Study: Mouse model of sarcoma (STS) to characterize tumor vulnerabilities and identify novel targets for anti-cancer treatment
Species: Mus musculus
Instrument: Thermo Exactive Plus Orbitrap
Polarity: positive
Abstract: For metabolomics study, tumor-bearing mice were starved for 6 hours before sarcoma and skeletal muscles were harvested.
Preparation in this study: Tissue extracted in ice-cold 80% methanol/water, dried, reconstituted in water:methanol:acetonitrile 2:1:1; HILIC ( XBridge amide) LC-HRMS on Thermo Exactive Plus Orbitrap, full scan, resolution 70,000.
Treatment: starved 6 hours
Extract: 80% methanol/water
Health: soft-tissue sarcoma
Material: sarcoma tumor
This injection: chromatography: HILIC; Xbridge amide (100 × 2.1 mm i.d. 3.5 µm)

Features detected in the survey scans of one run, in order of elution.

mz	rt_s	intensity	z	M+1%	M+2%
74.024	463	1.6e5	-	-	-
455.128	465	1.4e5	-	-	-
170.033	466	4.8e5	-	-	-
285.128	466	4.2e5	-	-	-
177.033	466	2.3e5	-	-	-
71.070	466	7.0e4	-	-	-
690.175	467	4.2e5	-	-	-
116.011	467	2.0e5	-	-	-
332.562	468	5.0e5	-	-	-
136.062	468	4.7e5	-	-	-
523.177	468	4.3e5	-	-	-
118.061	468	3.1e5	-	-	-
364.066	468	2.8e5	-	-	-
230.045	468	1.9e5	-	-	-
212.034	468	1.7e5	-	-	-
414.088	470	3.8e5	-	-	-
377.099	470	1.7e5	-	-	-
214.067	470	1.4e5	-	-	-
276.119	470	1.3e5	-	-	-
231.098	470	5.6e4	-	-	-
145.050	471	4.3e5	-	-	-
171.005	471	3.9e5	-	-	-
688.066	471	2.2e5	-	-	-
119.090	471	1.3e5	-	-	-
394.075	471	1.2e5	-	-	-
408.091	471	1.2e5	-	-	-
543.051	472	4.9e5	1	17	-
298.993	472	4.6e5	-	-	-
447.068	472	4.4e5	-	-	-
335.074	472	4.4e5	-	-	-
97.029	472	3.7e5	-	-	-
324.059	472	3.3e5	-	-	-
485.046	472	3.0e5	-	-	-
596.100	472	2.6e5	-	-	-
444.032	472	2.5e5	-	-	-
140.011	472	2.4e5	-	-	-
179.011	472	2.3e5	-	-	-
112.051	472	2.1e5	-	-	-
205.082	472	2.0e5	-	-	-
193.155	472	1.8e5	-	-	-
100.989	472	1.8e5	-	-	-
433.051	472	1.7e5	-	-	-
318.058	472	1.4e5	-	-	-
217.130	472	1.2e5	-	-	-
183.006	472	1.0e5	-	-	-
707.097	472	1.0e5	-	-	-
138.049	472	9.4e4	-	-	-
404.026	472	9.2e4	-	-	-
80.974	472	9.2e4	-	-	-
72.081	472	8.5e4	-	-	-
83.060	472	8.2e4	-	-	-
322.993	472	7.3e4	-	-	-
307.084	473	4.8e5	2	25	-
191.066	473	4.0e5	-	-	-
104.071	473	3.2e5	-	-	-
104.118	473	2.7e5	-	-	-
104.094	473	2.3e5	-	-	-
158.030	473	1.9e5	-	-	-
760.584	473	1.4e5	1	49	-
386.052	473	1.2e5	-	-	-
190.144	473	1.1e5	-	-	-
396.961	473	1.0e5	-	-	-
260.054	473	8.9e4	-	-	-
340.011	473	7.8e4	-	-	-
104.089	473	7.5e4	-	-	-
103.966	473	4.3e4	-	-	-
234.087	474	1.9e5	-	-	-
174.008	474	1.7e5	-	-	-
136.931	474	1.4e5	-	-	-
87.044	474	1.2e5	-	-	-
570.999	474	1.2e5	-	-	-
232.137	474	7.1e4	-	-	-
371.036	474	6.4e4	-	-	-
309.095	474	5.9e4	-	-	-
463.267	474	5.2e4	-	-	-
348.134	475	3.7e5	-	-	-
166.054	475	2.0e5	-	-	-
231.170	475	1.4e5	-	-	-
86.096	475	1.1e5	-	-	-
187.127	475	1.1e5	-	-	-
445.053	475	9.1e4	-	-	-
275.025	475	7.8e4	-	-	-
259.021	475	7.2e4	-	-	-
227.139	475	7.1e4	-	-	-
329.005	475	6.2e4	-	-	-
72.081	475	3.8e4	-	-	-
70.064	475	3.5e4	-	-	-
676.041	477	2.6e5	-	-	-
191.103	477	1.9e5	-	-	-
112.039	477	1.6e5	-	-	-
283.000	477	1.3e5	-	-	-
173.092	477	1.2e5	-	-	-
219.174	477	1.1e5	-	-	-
205.119	477	9.9e4	-	-	-
332.255	477	8.3e4	-	-	-
218.114	477	8.1e4	-	-	-
334.117	477	3.9e4	-	-	-
131.047	478	4.4e5	-	-	-
331.093	478	4.3e5	-	-	-
654.072	478	3.4e5	-	-	-
185.024	478	3.3e5	-	-	-
125.000	478	3.2e5	-	-	-
152.032	478	3.2e5	-	-	-
104.100	478	3.2e5	-	-	-
315.115	478	3.0e5	-	-	-
104.119	478	2.6e5	-	-	-
104.115	478	2.2e5	-	-	-
226.050	478	2.1e5	-	-	-
606.157	478	1.5e5	-	-	-
132.138	478	1.4e5	-	-	-
203.034	478	1.4e5	-	-	-
221.567	478	1.4e5	-	-	-
781.840	478	1.3e5	-	-	-
267.023	478	1.1e5	-	-	-
189.123	478	1.0e5	-	-	-
187.108	478	9.1e4	-	-	-
781.879	478	9.0e4	-	-	-
523.998	478	8.7e4	-	-	-
221.019	478	8.4e4	-	-	-
85.041	478	7.8e4	-	-	-
95.013	478	6.5e4	-	-	-
152.093	478	4.3e4	-	-	-
447.347	478	3.8e4	-	-	-
271.104	478	3.5e4	-	-	-
71.071	478	3.5e4	-	-	-
90.526	478	3.2e4	-	-	-
329.158	478	2.9e4	-	-	-
151.048	479	4.8e5	-	-	-
291.130	479	3.6e5	-	-	-
130.044	479	2.8e5	-	-	-
229.067	479	2.6e5	-	-	-
221.186	479	2.4e5	-	-	-
185.032	479	2.1e5	-	-	-
210.072	479	1.9e5	-	-	-
293.146	479	1.6e5	-	-	-
171.077	479	1.3e5	-	-	-
574.106	479	9.9e4	-	-	-
226.084	479	7.1e4	-	-	-
356.078	479	7.0e4	-	-	-
208.133	479	3.1e4	-	-	-
366.080	480	4.0e5	-	-	-
190.119	480	2.7e5	-	-	-
127.098	480	2.4e5	-	-	-
362.133	480	2.2e5	-	-	-
402.056	480	1.5e5	-	-	-
191.040	480	7.2e4	-	-	-
100.112	480	6.4e4	-	-	-
105.106	480	6.1e4	-	-	-
245.045	480	5.1e4	-	-	-
104.112	481	4.3e5	-	-	-
99.092	481	3.4e5	-	-	-
252.144	481	2.0e5	-	-	-
70.065	481	1.2e5	-	-	-
476.093	481	1.1e5	-	-	-
369.213	481	8.8e4	-	-	-
490.074	481	7.4e4	-	-	-
170.096	481	7.2e4	-	-	-
195.003	481	6.9e4	-	-	-
170.058	481	5.5e4	-	-	-
87.055	482	4.7e5	-	-	-
389.132	482	4.6e5	1	12	-
116.034	482	2.6e5	-	-	-
174.149	482	1.8e5	-	-	-
155.043	482	1.8e5	-	-	-
385.129	482	1.7e5	-	-	-
393.090	482	8.5e4	-	-	-
564.110	482	8.4e4	-	-	-
232.129	482	6.7e4	-	-	-
254.019	482	6.4e4	-	-	-
138.049	482	5.2e4	-	-	-
115.087	484	4.2e5	-	-	-
114.055	484	3.6e5	-	-	-
130.098	484	2.6e5	-	-	-
177.100	484	2.0e5	-	-	-
141.066	484	1.3e5	-	-	-
214.059	484	1.1e5	-	-	-
283.046	484	1.0e5	-	-	-
307.173	484	8.4e4	-	-	-
229.130	484	7.3e4	-	-	-
204.098	484	6.4e4	-	-	-
524.150	484	5.5e4	-	-	-
81.034	484	5.4e4	-	-	-
214.050	484	5.0e4	-	-	-
134.058	484	4.7e4	-	-	-
96.044	484	3.2e4	-	-	-
70.029	484	2.5e4	-	-	-
152.057	484	2.2e4	-	-	-
255.076	484	2.0e4	-	-	-
142.035	485	4.8e5	-	-	-
101.060	485	4.7e5	-	-	-
116.071	485	4.6e5	-	-	-
182.115	485	3.5e5	-	-	-
181.029	485	1.7e5	-	-	-
128.045	485	1.1e5	-	-	-
86.060	485	1.0e5	-	-	-
167.048	485	1.0e5	-	-	-
351.199	485	9.9e4	-	-	-
116.986	485	9.4e4	-	-	-
82.998	485	8.1e4	-	-	-
449.077	485	5.6e4	-	-	-
118.069	485	5.6e4	-	-	-
235.169	485	5.2e4	-	-	-
239.099	485	5.1e4	-	-	-
97.076	485	4.8e4	-	-	-
325.113	486	3.5e5	-	-	-
164.008	486	1.6e5	-	-	-
401.214	486	1.5e5	-	-	-
177.958	486	1.1e5	-	-	-
164.092	486	1.1e5	-	-	-
365.106	486	1.1e5	-	-	-
386.240	486	1.0e5	-	-	-
183.086	486	8.6e4	-	-	-
163.060	486	7.3e4	-	-	-
335.064	486	6.6e4	-	-	-
203.007	486	5.6e4	-	-	-
187.000	486	5.3e4	-	-	-
327.009	486	5.2e4	-	-	-
172.153	486	4.6e4	-	-	-
74.024	486	4.6e4	-	-	-
232.061	486	3.6e4	-	-	-
435.161	487	1.3e5	-	-	-
323.145	487	7.5e4	-	-	-
120.966	487	6.0e4	-	-	-
342.139	487	5.0e4	-	-	-
98.060	487	3.1e4	-	-	-
484.143	487	3.0e4	-	-	-
218.125	488	1.1e5	-	-	-
243.074	488	5.9e4	-	-	-
91.054	488	4.1e4	-	-	-
125.028	488	4.1e4	-	-	-
99.979	488	4.1e4	-	-	-
128.018	488	3.8e4	-	-	-
126.066	488	3.6e4	-	-	-
124.059	488	3.6e4	-	-	-
178.036	488	3.2e4	-	-	-
206.066	488	2.7e4	-	-	-
322.143	488	2.6e4	-	-	-
358.594	490	1.1e5	-	-	-
249.156	490	9.2e4	-	-	-
213.124	490	8.9e4	-	-	-
716.180	490	7.2e4	-	-	-
367.198	490	5.4e4	-	-	-
315.167	490	5.0e4	-	-	-
156.069	490	4.8e4	-	-	-
118.098	490	4.2e4	-	-	-
306.243	490	3.7e4	-	-	-
758.569	490	3.5e4	1	55	-
273.120	490	3.1e4	-	-	-
208.133	490	2.3e4	-	-	-
174.088	491	4.8e5	1	6	-
279.039	491	3.7e5	-	-	-
263.061	491	3.7e5	1	12	11
247.094	491	2.6e5	-	-	-
190.119	491	2.3e5	-	-	-
84.081	491	2.3e5	-	-	-
244.067	491	1.8e5	-	-	-
383.116	491	1.2e5	-	-	-
260.044	491	1.1e5	-	-	-
184.063	491	7.9e4	-	-	-
219.018	491	7.2e4	-	-	-
301.017	491	6.7e4	-	-	-
122.081	491	6.0e4	-	-	-
79.021	491	5.4e4	-	-	-
237.028	491	5.2e4	-	-	-
316.995	491	5.2e4	-	-	-
370.118	491	5.2e4	-	-	-
734.569	491	5.0e4	-	-	-
383.104	491	4.5e4	-	-	-
206.114	491	3.8e4	-	-	-
189.087	491	3.0e4	-	-	-
111.067	491	2.9e4	-	-	-
170.087	491	2.8e4	-	-	-
298.097	491	2.5e4	-	-	-
782.567	491	2.5e4	-	-	-
272.124	491	2.5e4	-	-	-
171.138	491	2.3e4	-	-	-
210.097	491	2.1e4	-	-	-
246.065	491	2.1e4	-	-	-
198.097	492	4.7e5	-	-	-
123.055	492	3.8e5	-	-	-
93.045	492	1.7e5	-	-	-
157.074	492	1.6e5	-	-	-
83.060	492	1.5e5	-	-	-
86.096	492	1.4e5	-	-	-
125.000	492	1.1e5	-	-	-
125.107	492	7.2e4	-	-	-
219.027	492	6.0e4	-	-	-
172.072	492	3.2e4	-	-	-
152.022	492	3.2e4	-	-	-
74.071	492	3.0e4	-	-	-
138.055	492	2.5e4	-	-	-
134.117	492	2.4e4	-	-	-
229.118	493	4.1e5	-	-	-
213.098	493	1.8e5	-	-	-
288.203	493	1.6e5	1	18	-
180.087	493	1.1e5	-	-	-
288.119	493	7.7e4	-	-	-
160.097	493	6.5e4	-	-	-
111.055	493	5.3e4	-	-	-
174.058	493	4.2e4	-	-	-
343.161	493	3.5e4	-	-	-
247.176	493	3.5e4	-	-	-
89.079	493	3.4e4	-	-	-
532.121	493	2.9e4	-	-	-
578.416	493	2.5e4	-	-	-
259.022	493	2.4e4	-	-	-
97.040	493	2.2e4	-	-	-
302.135	493	2.2e4	-	-	-
275.025	493	2.1e4	-	-	-
367.140	494	2.8e5	1	11	-
315.143	494	2.7e5	-	-	-
266.124	494	2.6e5	-	-	-
178.059	494	1.8e5	1	11	-
263.147	494	1.3e5	-	-	-
185.071	494	1.0e5	-	-	-
292.083	494	1.0e5	-	-	-
310.176	494	7.8e4	-	-	-
127.123	494	7.6e4	-	-	-
141.084	494	7.2e4	-	-	-
117.102	494	6.8e4	-	-	-
128.082	494	6.5e4	-	-	-
150.089	494	5.4e4	-	-	-
412.184	494	5.0e4	-	-	-
132.093	494	4.9e4	-	-	-
102.066	494	4.7e4	-	-	-
286.140	494	3.9e4	-	-	-
296.144	494	3.6e4	-	-	-
88.022	494	3.5e4	-	-	-
346.198	494	3.4e4	-	-	-
450.019	494	3.3e4	-	-	-
249.063	494	2.9e4	-	-	-
279.160	494	2.7e4	-	-	-
331.111	494	2.4e4	-	-	-
325.093	494	2.4e4	-	-	-
171.005	494	2.3e4	-	-	-
347.075	494	2.2e4	-	-	-
283.149	494	2.2e4	-	-	-
173.103	494	2.2e4	-	-	-
170.033	494	2.2e4	-	-	-
239.149	494	2.1e4	-	-	-
309.130	496	2.1e5	1	12	-
184.080	496	1.7e5	-	-	-
222.029	496	1.6e5	-	-	-
252.108	496	8.6e4	-	-	-
184.090	496	5.0e4	-	-	-
329.158	496	4.9e4	-	-	-
90.091	496	4.7e4	-	-	-
574.320	496	3.6e4	-	-	-
238.093	496	3.3e4	-	-	-
304.032	496	2.9e4	-	-	-
308.057	496	2.7e4	-	-	-
85.065	496	2.4e4	-	-	-
180.979	496	2.0e4	-	-	-
144.066	496	2.0e4	-	-	-
158.013	497	3.3e5	-	-	-
152.047	497	1.3e5	-	-	-
136.022	497	8.8e4	-	-	-
204.087	497	5.4e4	-	-	-
160.046	497	5.3e4	-	-	-
195.968	497	5.1e4	-	-	-
100.024	497	5.1e4	-	-	-
259.104	497	4.6e4	-	-	-
301.151	497	4.1e4	-	-	-
154.942	497	3.1e4	-	-	-
126.055	497	3.0e4	-	-	-
127.098	498	3.8e5	-	-	-
116.986	498	1.8e5	-	-	-
435.161	498	1.3e5	-	-	-
304.162	498	9.9e4	-	-	-
262.051	498	7.9e4	-	-	-
142.948	498	5.7e4	-	-	-
179.991	498	5.1e4	-	-	-
184.087	498	4.2e4	-	-	-
203.007	498	4.1e4	-	-	-
154.044	498	4.0e4	-	-	-
313.144	498	3.8e4	-	-	-
162.149	498	3.6e4	-	-	-
282.041	498	3.4e4	-	-	-
119.019	498	3.4e4	-	-	-
155.974	498	2.8e4	-	-	-
149.056	498	2.5e4	-	-	-
243.122	498	2.3e4	-	-	-
205.126	498	2.3e4	-	-	-
166.087	498	2.1e4	-	-	-
123.055	500	3.8e5	-	-	-
119.090	500	2.3e5	1	7	-
120.102	500	1.3e5	-	-	-
236.150	500	9.6e4	-	-	-
116.082	500	6.3e4	-	-	-
131.101	500	5.2e4	-	-	-
100.112	500	4.3e4	-	-	-
161.980	500	3.9e4	-	-	-
207.059	500	3.8e4	-	-	-
102.968	500	3.7e4	-	-	-
243.678	500	3.6e4	-	-	-
112.051	500	3.6e4	-	-	-
104.992	500	3.5e4	-	-	-
146.165	500	2.6e4	-	-	-
276.155	501	1.5e5	-	-	-
143.082	501	1.1e5	-	-	-
